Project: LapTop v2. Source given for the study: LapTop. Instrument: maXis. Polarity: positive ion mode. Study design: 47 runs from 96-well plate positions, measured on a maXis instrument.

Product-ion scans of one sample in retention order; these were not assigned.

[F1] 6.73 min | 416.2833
(109.074 51%)
(190.047 50%)
(195.152 55%)
(319.230 78%)
(341.322 47%)
(361.257 47%)
(388.748 50%)
(398.298 49%)
(400.287 50%)
(408.169 60%)
(413.285 93%)
(413.331 71%)
(414.264 85%)
(414.302 100%)

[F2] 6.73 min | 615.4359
(97.909 20%)
(109.097 33%)
(146.836 21%)
(189.157 20%)
(317.167 97%)
(317.221 29%)
(318.176 30%)
(319.153 21%)
(373.249 28%)
(398.362 21%)
(479.305 22%)
(596.436 22%)
(613.344 26%)
(613.404 100%)

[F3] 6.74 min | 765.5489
(171.058 60%)
(191.112 73%)
(363.202 67%)
(365.129 92%)
(761.510 100%)
(762.526 64%)
(763.469 95%)
(763.503 61%)

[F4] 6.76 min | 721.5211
(465.326 100%)
(718.445 66%)
(719.446 74%)

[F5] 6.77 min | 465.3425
(100.971 73%)
(111.044 95%)
(153.040 74%)
(153.087 100%)
(173.100 89%)
(199.151 91%)
(213.073 67%)
(215.188 68%)
(241.087 70%)
(243.176 73%)
(251.075 68%)
(350.807 65%)
(385.200 77%)
(411.382 77%)

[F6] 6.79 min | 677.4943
(184.070 49%)
(351.174 45%)
(675.434 100%)

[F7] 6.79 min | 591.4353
(109.100 3%)
(133.100 5%)
(147.119 4%)
(157.100 4%)
(159.115 5%)
(164.148 3%)
(173.134 4%)
(175.110 4%)
(317.173 6%)
(393.349 3%)
(411.362 100%)
(412.365 48%)
(413.369 11%)
(589.404 8%)

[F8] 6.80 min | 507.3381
(102.057 50%)
(109.097 48%)
(119.100 52%)
(159.114 48%)
(162.101 55%)
(170.995 49%)
(211.092 51%)
(215.185 49%)
(225.161 50%)
(237.062 48%)
(239.087 48%)
(305.158 52%)
(465.337 60%)
(505.346 100%)

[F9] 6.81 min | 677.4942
(173.103 29%)
(231.146 34%)
(346.241 30%)
(349.264 53%)
(349.304 31%)
(350.259 51%)
(353.276 25%)
(561.367 30%)
(593.410 32%)
(658.410 30%)
(673.450 32%)
(674.468 27%)
(675.376 28%)
(675.451 100%)

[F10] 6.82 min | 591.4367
(107.049 4%)
(109.101 3%)
(145.100 3%)
(157.101 5%)
(171.116 4%)
(175.112 3%)
(317.171 9%)
(393.348 3%)
(411.362 100%)
(412.365 35%)
(413.370 9%)
(429.369 8%)
(589.428 17%)
(591.435 3%)

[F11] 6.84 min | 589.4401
(95.083 7%)
(105.079 7%)
(107.048 8%)
(107.086 7%)
(121.104 6%)
(133.101 6%)
(157.101 6%)
(163.149 7%)
(317.173 24%)
(318.178 7%)
(319.183 7%)
(411.362 100%)
(412.365 27%)
(587.389 8%)

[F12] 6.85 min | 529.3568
(125.061 14%)
(125.095 12%)
(161.131 11%)
(233.114 22%)
(235.129 13%)
(261.147 17%)
(319.224 100%)
(320.223 35%)
(321.245 19%)
(323.265 16%)
(377.227 15%)
(415.275 16%)
(513.354 11%)
(527.342 22%)

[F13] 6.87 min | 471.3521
(119.085 58%)
(133.102 61%)
(145.105 55%)
(147.115 65%)
(159.118 41%)
(161.133 100%)
(189.165 28%)
(191.176 41%)
(192.184 30%)
(227.130 41%)
(231.184 28%)
(256.942 28%)
(411.326 27%)
(469.321 86%)

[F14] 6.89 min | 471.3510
(91.052 44%)
(109.101 100%)
(119.083 73%)
(135.079 44%)
(147.119 48%)
(161.131 74%)
(178.139 47%)
(184.136 50%)
(191.109 52%)
(191.182 50%)
(205.113 53%)
(255.090 47%)
(321.243 52%)
(469.316 91%)

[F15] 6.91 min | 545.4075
(131.080 4%)
(163.146 5%)
(186.139 4%)
(223.110 3%)
(269.185 4%)
(275.167 3%)
(321.158 3%)
(365.271 3%)
(447.279 3%)
(477.346 3%)
(501.320 3%)
(543.328 4%)
(543.370 4%)
(545.402 100%)

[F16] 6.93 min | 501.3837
(115.051 15%)
(118.076 12%)
(145.099 13%)
(171.034 12%)
(171.146 11%)
(175.152 11%)
(179.069 15%)
(183.045 11%)
(191.181 15%)
(195.104 12%)
(197.082 12%)
(455.364 11%)
(498.367 19%)
(499.375 100%)

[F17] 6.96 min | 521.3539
(104.952 15%)
(139.081 13%)
(158.115 11%)
(175.168 13%)
(176.109 12%)
(211.093 12%)
(227.123 22%)
(239.241 11%)
(267.111 15%)
(367.204 13%)
(479.357 13%)
(519.324 19%)
(519.356 36%)
(521.349 100%)

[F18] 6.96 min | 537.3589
(93.069 56%)
(126.108 57%)
(145.106 60%)
(205.188 56%)
(263.163 56%)
(302.212 59%)
(379.248 62%)
(399.216 60%)
(406.183 75%)
(440.297 64%)
(457.346 66%)
(469.309 60%)
(535.328 79%)
(535.366 100%)

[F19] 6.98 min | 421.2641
(71.894 16%)
(106.063 18%)
(119.083 17%)
(125.058 17%)
(126.068 17%)
(135.051 23%)
(152.881 16%)
(153.052 100%)
(155.059 16%)
(178.139 20%)
(198.083 21%)
(202.171 19%)
(249.107 16%)
(361.232 25%)

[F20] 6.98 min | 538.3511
(107.086 35%)
(236.136 49%)
(244.200 34%)
(273.180 35%)
(337.121 33%)
(353.247 33%)
(365.126 41%)
(457.349 65%)
(477.347 46%)
(493.350 42%)
(520.327 36%)
(535.356 82%)
(535.394 100%)
(536.364 54%)

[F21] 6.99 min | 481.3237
(146.105 17%)
(149.132 19%)
(171.105 31%)
(205.778 19%)
(234.126 18%)
(236.127 17%)
(237.215 20%)
(245.109 17%)
(313.214 18%)
(443.354 21%)
(474.775 19%)
(478.359 18%)
(479.336 24%)
(481.317 100%)

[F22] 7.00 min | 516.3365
(149.064 29%)
(189.173 28%)
(191.180 27%)
(207.138 32%)
(243.122 27%)
(326.127 27%)
(415.287 39%)
(435.324 27%)
(457.337 31%)
(497.356 40%)
(499.203 27%)
(499.341 34%)
(513.356 100%)
(514.363 72%)

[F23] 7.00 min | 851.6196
(109.101 53%)
(152.077 61%)
(353.223 46%)
(423.275 40%)
(531.317 40%)
(537.326 43%)
(553.383 44%)
(563.974 47%)
(567.322 46%)
(673.420 41%)
(807.997 100%)
(847.594 44%)
(849.512 78%)
(849.582 66%)

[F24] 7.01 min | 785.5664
(165.092 23%)
(184.073 31%)
(319.150 31%)
(339.267 25%)
(396.269 22%)
(487.274 31%)
(523.293 23%)
(677.982 22%)
(753.432 23%)
(765.483 23%)
(781.520 45%)
(782.508 41%)
(783.515 66%)
(783.532 100%)

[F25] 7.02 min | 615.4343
(111.082 8%)
(121.063 8%)
(125.092 8%)
(142.130 5%)
(188.121 6%)
(302.195 5%)
(317.173 100%)
(318.177 18%)
(319.186 14%)
(319.216 7%)
(333.203 6%)
(575.344 5%)
(612.409 6%)
(613.419 18%)

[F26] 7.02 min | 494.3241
(97.065 35%)
(109.104 36%)
(111.079 37%)
(147.116 100%)
(184.075 36%)
(203.184 60%)
(209.094 41%)
(265.141 40%)
(281.161 36%)
(381.283 49%)
(382.278 43%)
(479.400 39%)
(491.337 97%)
(492.339 93%)

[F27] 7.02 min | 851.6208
(137.136 38%)
(184.074 51%)
(185.104 34%)
(227.124 37%)
(285.127 43%)
(455.225 41%)
(537.333 39%)
(607.414 52%)
(679.437 38%)
(807.998 100%)
(808.982 42%)
(847.523 39%)
(847.593 41%)
(849.559 71%)

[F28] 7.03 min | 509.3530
(168.119 39%)
(173.139 45%)
(179.173 40%)
(209.081 38%)
(211.095 100%)
(243.224 39%)
(261.147 38%)
(271.159 42%)
(299.251 76%)
(339.293 41%)
(341.270 37%)
(366.267 39%)
(415.282 57%)
(507.305 52%)

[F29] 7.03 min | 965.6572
(138.037 60%)
(412.249 54%)
(423.313 55%)
(438.275 58%)
(479.320 59%)
(495.246 69%)
(497.341 52%)
(521.360 56%)
(633.357 57%)
(685.397 52%)
(787.477 58%)
(961.645 53%)
(962.587 100%)
(963.606 75%)

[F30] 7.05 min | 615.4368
(122.070 7%)
(145.101 7%)
(166.098 8%)
(261.128 6%)
(305.936 7%)
(313.287 7%)
(317.173 100%)
(318.175 16%)
(319.186 15%)
(459.325 7%)
(475.472 7%)
(572.377 7%)
(612.916 11%)
(613.409 53%)
